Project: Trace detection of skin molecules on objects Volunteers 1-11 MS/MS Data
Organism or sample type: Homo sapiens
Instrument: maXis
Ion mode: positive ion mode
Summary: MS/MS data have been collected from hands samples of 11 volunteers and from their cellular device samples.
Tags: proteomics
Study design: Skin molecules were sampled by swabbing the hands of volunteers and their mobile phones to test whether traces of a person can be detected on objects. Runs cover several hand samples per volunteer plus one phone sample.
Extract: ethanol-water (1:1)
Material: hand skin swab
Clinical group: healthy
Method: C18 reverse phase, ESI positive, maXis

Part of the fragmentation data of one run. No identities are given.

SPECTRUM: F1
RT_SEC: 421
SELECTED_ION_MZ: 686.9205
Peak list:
283.2686, 550; 320.1834, 384; 332.9019, 384; 372.1944, 369; 375.2125, 348;
377.2841, 340; 408.2874, 333; 542.3205, 355; 611.9863, 405; 619.4580, 391;
638.0795, 420; 649.0229, 420; 665.0713, 420; 670.3390, 333; 671.6166, 485;
678.2458, 470; 684.3924, 398; 686.9174, 999

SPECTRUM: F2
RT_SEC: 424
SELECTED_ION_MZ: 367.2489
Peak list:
176.1735, 177; 183.0582, 130; 201.1588, 177; 220.2070, 97; 279.1544, 177;
281.1985, 133; 297.8432, 94; 306.2076, 144; 306.7194, 150; 324.1927, 91;
324.3217, 115; 326.3880, 115; 343.1331, 156; 350.3473, 118; 352.3268, 127;
355.8560, 100; 365.2822, 150; 367.2437, 999

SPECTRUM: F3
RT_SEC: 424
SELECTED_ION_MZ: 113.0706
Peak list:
86.0590, 999; 101.0079, 285; 110.0152, 507; 113.0702, 380

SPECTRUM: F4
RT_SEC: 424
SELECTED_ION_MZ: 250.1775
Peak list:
227.1044, 309; 245.1042, 341; 250.1812, 999

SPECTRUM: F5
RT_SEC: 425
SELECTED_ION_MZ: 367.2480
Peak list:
113.9742, 92; 142.9414, 92; 157.9743, 111; 177.8672, 122; 201.1458, 167;
202.1643, 132; 215.1775, 100; 266.9169, 103; 267.1671, 92; 277.8402, 111;
281.1752, 119; 282.7683, 159; 301.2097, 127; 326.1511, 103; 327.0461, 108;
365.1287, 100; 365.7425, 124; 367.2471, 999

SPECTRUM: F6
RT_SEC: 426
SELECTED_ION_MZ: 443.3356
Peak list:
89.0701, 152; 121.0975, 91; 124.9846, 91; 190.0502, 147; 191.9854, 110;
273.1691, 110; 285.1747, 107; 289.2430, 104; 310.3352, 112; 315.2244, 128;
317.1873, 102; 333.1456, 152; 341.2238, 77; 365.3166, 85; 397.1845, 107;
418.2585, 64; 427.2877, 104; 443.3355, 999

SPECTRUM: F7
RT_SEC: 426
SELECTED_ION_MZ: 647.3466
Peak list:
89.0626, 112; 210.1253, 133; 277.1478, 107; 285.2822, 112; 305.2584, 130;
312.1528, 125; 348.3178, 91; 353.1600, 152; 397.2253, 128; 420.8698, 136;
442.2287, 146; 448.1961, 104; 483.3920, 128; 521.9927, 184; 527.3920, 160;
614.3821, 301; 636.3936, 115; 647.3377, 999

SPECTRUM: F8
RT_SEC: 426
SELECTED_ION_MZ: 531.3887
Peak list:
85.8819, 210; 110.1050, 107; 209.0657, 155; 213.9074, 131; 247.9021, 110;
253.1782, 127; 265.8878, 138; 330.6599, 131; 358.8301, 110; 366.8654, 172;
386.8909, 148; 461.1516, 131; 465.2180, 114; 489.3573, 148; 505.3734, 200;
516.5451, 110; 529.3784, 179; 531.3874, 999

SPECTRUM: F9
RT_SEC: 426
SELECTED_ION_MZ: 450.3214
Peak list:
158.9582, 280; 164.0281, 356; 164.0765, 376; 273.1855, 424; 308.2925, 274;
360.3167, 322; 368.1808, 274; 369.2953, 732; 370.3128, 329; 376.3111, 267;
384.1847, 274; 404.1793, 349; 405.3076, 280; 439.1808, 294; 447.3039, 322;
448.3477, 280; 448.7310, 410; 450.3167, 999

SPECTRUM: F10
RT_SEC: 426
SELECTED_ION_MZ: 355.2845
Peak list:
95.0169, 212; 112.0649, 190; 121.0669, 148; 128.1034, 207; 133.0944, 157;
179.1826, 195; 181.1554, 203; 195.0981, 220; 216.0419, 161; 263.2452, 212;
286.1731, 186; 303.1925, 368; 331.2937, 326; 331.3474, 165; 332.3112, 334;
338.3349, 169; 353.3133, 241; 355.2835, 999

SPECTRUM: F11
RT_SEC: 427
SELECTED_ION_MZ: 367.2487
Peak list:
109.1079, 64; 149.1348, 68; 160.9958, 50; 175.0745, 56; 194.0993, 72;
201.1504, 125; 251.1443, 94; 285.1914, 53; 303.1908, 56; 321.1561, 68;
328.2196, 69; 334.2573, 54; 339.0340, 62; 341.1686, 76; 347.1681, 72;
365.1360, 58; 365.2747, 87; 367.2451, 999

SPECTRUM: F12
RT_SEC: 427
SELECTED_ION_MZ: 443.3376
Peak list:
175.0324, 100; 191.1788, 106; 213.1807, 123; 238.9440, 83; 283.2601, 136;
303.1977, 136; 333.1310, 37; 356.1226, 103; 377.2190, 136; 394.7742, 179;
395.1932, 166; 400.2065, 113; 427.2917, 126; 433.2117, 120; 440.2275, 106;
440.3318, 66; 441.2355, 103; 443.3333, 999

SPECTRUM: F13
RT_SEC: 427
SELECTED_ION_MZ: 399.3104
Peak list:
107.0688, 118; 165.9236, 92; 170.1932, 64; 171.9204, 92; 187.0244, 115;
188.8539, 139; 199.1667, 84; 279.1146, 211; 283.2668, 110; 287.2271, 81;
289.1550, 90; 314.1836, 113; 315.1573, 81; 326.8842, 87; 340.4086, 66;
387.2117, 156; 397.1929, 147; 399.3081, 999

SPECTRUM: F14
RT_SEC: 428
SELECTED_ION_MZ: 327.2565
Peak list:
83.9902, 890; 97.1026, 708; 127.1059, 218; 139.1223, 708; 203.0674, 835;
233.0838, 762; 267.1053, 272; 267.1606, 545; 275.2175, 999; 289.1543, 672;
303.1839, 799; 304.9109, 926; 309.2115, 599; 311.2819, 436; 321.1953, 563;
325.2357, 926; 325.2674, 508

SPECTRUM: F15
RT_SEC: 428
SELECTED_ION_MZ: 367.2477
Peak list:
85.1021, 120; 115.0873, 104; 220.9572, 88; 249.9792, 100; 258.8999, 104;
269.1862, 86; 288.2836, 102; 288.7592, 90; 320.8601, 100; 324.3230, 88;
333.2868, 84; 335.7458, 128; 340.1992, 108; 344.1947, 96; 349.3353, 96;
361.1769, 100; 365.2650, 116; 367.2443, 999

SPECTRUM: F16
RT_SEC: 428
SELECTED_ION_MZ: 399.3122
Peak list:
99.0782, 462; 106.0545, 462; 107.0687, 524; 142.9389, 362; 187.1086, 449;
241.1563, 312; 253.1970, 287; 258.9991, 524; 267.1409, 524; 268.8698, 400;
283.2933, 562; 286.1896, 400; 304.9801, 449; 354.2931, 250; 374.3041, 699;
387.3014, 300; 397.1990, 999; 397.3268, 449

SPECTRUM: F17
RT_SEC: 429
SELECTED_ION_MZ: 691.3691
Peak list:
100.1083, 85; 184.0713, 85; 195.0563, 98; 281.1249, 85; 284.2616, 98;
284.9159, 96; 350.2764, 85; 384.9019, 87; 432.9092, 92; 437.2984, 94;
441.2125, 87; 571.4153, 112; 572.4262, 183; 589.4329, 100; 656.4216, 103;
658.4248, 89; 689.4206, 90; 691.3668, 999

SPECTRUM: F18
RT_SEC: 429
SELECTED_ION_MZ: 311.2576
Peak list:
112.0817, 238; 135.0448, 233; 158.9606, 196; 161.0951, 439; 167.8272, 143;
179.1398, 264; 198.1097, 148; 201.7684, 264; 205.8343, 159; 225.1931, 159;
244.0092, 211; 244.2703, 90; 247.2385, 248; 275.2700, 270; 290.7125, 196;
309.2428, 169; 311.2552, 999

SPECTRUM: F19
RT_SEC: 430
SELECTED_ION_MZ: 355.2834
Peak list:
113.0947, 99; 151.0768, 119; 152.0783, 83; 180.1155, 101; 267.1599, 119;
267.1685, 97; 303.1976, 99; 310.3035, 186; 313.0810, 99; 323.7560, 91;
331.3050, 152; 332.2203, 95; 332.3163, 85; 333.3015, 85; 338.3424, 111;
350.6786, 119; 353.2634, 194; 355.2826, 999

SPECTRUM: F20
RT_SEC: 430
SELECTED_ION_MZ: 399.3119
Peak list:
107.0713, 340; 155.1745, 299; 183.0689, 204; 226.2270, 279; 228.0044, 245;
251.2041, 258; 266.9752, 217; 271.1641, 292; 297.2257, 251; 317.2402, 224;
319.7710, 190; 356.6518, 224; 364.0304, 265; 379.3115, 258; 386.2025, 245;
397.2001, 428; 397.2675, 211; 399.3074, 999

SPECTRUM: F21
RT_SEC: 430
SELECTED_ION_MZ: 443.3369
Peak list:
154.9268, 110; 189.0507, 101; 190.9478, 159; 204.1173, 141; 229.9666, 107;
242.9170, 118; 299.2418, 124; 300.8334, 92; 353.1598, 124; 353.4028, 118;
364.2755, 92; 387.2898, 133; 400.1825, 118; 402.0227, 153; 441.2208, 407;
441.2670, 133; 441.2948, 124; 443.3310, 999

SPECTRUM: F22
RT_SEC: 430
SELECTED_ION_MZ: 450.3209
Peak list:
170.0530, 144; 177.0881, 134; 178.9882, 165; 196.0827, 168; 201.9833, 185;
228.0584, 137; 282.2758, 158; 356.1712, 141; 360.3157, 268; 369.3021, 179;
377.3270, 192; 378.2161, 137; 387.3407, 127; 405.3074, 141; 432.3633, 144;
434.4045, 158; 444.2634, 130; 450.3200, 999

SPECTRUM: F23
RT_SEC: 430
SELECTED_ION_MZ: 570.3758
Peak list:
89.0512, 106; 144.0778, 111; 177.1172, 165; 274.1757, 118; 283.2667, 158;
312.2580, 89; 352.7450, 150; 399.2401, 89; 436.1971, 91; 484.3017, 106;
529.2835, 109; 549.0064, 121; 567.3643, 153; 568.3370, 109; 568.3786, 121;
568.4355, 94; 568.8481, 116; 570.3694, 999

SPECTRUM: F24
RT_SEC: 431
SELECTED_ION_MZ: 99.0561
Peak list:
90.5062, 139; 99.0549, 999

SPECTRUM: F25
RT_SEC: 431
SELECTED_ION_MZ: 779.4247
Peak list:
147.0487, 305; 226.9579, 337; 274.1828, 298; 292.9011, 266; 345.8542, 357;
351.3351, 363; 367.8188, 344; 369.2544, 285; 421.3315, 266; 435.4173, 260;
523.2937, 298; 585.3322, 260; 633.7529, 260; 659.3409, 441; 745.4886, 266;
775.7211, 331; 775.9981, 266; 779.4140, 999

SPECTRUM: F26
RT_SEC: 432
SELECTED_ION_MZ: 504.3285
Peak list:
112.0777, 466; 146.0928, 372; 261.1358, 347; 273.1760, 432; 278.8991, 347;
282.0701, 296; 301.2239, 322; 327.2083, 381; 377.2234, 288; 380.8166, 271;
415.3354, 322; 455.8841, 296; 483.2702, 296; 489.3974, 279; 501.2912, 288;
501.3936, 457; 502.3660, 398; 504.3266, 999

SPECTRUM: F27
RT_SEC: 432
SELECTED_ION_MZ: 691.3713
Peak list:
133.0900, 253; 242.9236, 241; 348.2626, 270; 348.2960, 235; 359.1696, 235;
378.3212, 241; 381.2825, 241; 417.2833, 224; 422.9865, 281; 435.3515, 235;
483.2745, 241; 552.8260, 241; 571.4166, 258; 593.3615, 235; 638.1114, 264;
671.9587, 235; 689.4474, 281; 691.3728, 999

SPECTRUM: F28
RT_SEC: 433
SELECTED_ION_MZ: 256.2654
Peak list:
85.1040, 193; 99.0783, 149; 125.1344, 186; 146.0638, 167; 157.0333, 134;
158.9457, 119; 167.1402, 149; 193.1971, 182; 213.9191, 137; 219.2166, 115;
220.2071, 167; 221.8482, 152; 256.2639, 999

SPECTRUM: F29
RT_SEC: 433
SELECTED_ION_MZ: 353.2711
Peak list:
97.1085, 293; 109.1028, 241; 125.0936, 246; 135.1143, 235; 195.1010, 272;
253.9384, 230; 279.2377, 235; 303.3087, 235; 305.2271, 225; 306.8799, 277;
307.2493, 272; 313.2889, 403; 321.3024, 246; 338.3426, 999; 350.3215, 324;
351.1856, 241; 351.2937, 225; 353.2698, 711

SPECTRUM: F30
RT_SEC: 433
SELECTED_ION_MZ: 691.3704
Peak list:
121.0516, 146; 226.9547, 178; 283.1163, 210; 293.0063, 156; 333.1493, 487;
334.2937, 146; 376.3505, 164; 378.3335, 388; 380.3390, 146; 408.2319, 256;
428.8474, 213; 457.7285, 171; 461.1731, 181; 491.7890, 181; 622.9588, 167;
658.4265, 174; 659.4373, 149; 691.3678, 999
